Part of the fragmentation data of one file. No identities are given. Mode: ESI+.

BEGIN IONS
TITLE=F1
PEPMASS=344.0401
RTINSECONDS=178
79.022 100
END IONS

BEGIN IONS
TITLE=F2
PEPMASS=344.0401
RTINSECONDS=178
317.066 10
92.027 13
79.022 100
END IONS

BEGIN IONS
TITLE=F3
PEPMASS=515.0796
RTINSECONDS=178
515.080 100
339.047 88
END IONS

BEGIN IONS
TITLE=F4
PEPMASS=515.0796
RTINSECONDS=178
515.079 100
339.049 84
END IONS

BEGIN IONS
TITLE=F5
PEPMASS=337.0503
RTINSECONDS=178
337.050 100
319.057 7
307.031 4
306.030 18
305.034 2
300.063 4
300.040 2
299.044 5
298.073 6
298.043 54
290.168 5
289.165 35
259.066 4
245.095 7
END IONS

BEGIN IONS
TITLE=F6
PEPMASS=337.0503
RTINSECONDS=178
317.065 63
298.043 100
97.028 25
79.022 90
END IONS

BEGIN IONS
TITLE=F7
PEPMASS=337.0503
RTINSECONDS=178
298.044 94
79.022 100
END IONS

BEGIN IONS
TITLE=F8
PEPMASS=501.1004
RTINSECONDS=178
501.100 100
185.042 12
END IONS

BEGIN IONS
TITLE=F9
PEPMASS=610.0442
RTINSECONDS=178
610.044 4
502.104 4
501.100 17
481.124 5
480.122 25
479.119 100
337.050 18
306.030 4
298.043 10
END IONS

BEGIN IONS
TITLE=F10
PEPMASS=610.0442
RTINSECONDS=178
532.029 100
429.998 44
406.000 69
401.966 24
END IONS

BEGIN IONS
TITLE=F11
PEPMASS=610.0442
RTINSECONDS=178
532.029 100
430.000 42
405.997 88
401.964 34
388.996 30
END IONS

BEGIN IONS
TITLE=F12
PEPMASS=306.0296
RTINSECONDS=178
306.030 33
300.063 8
300.040 3
299.044 9
298.073 11
298.043 100
259.066 8
END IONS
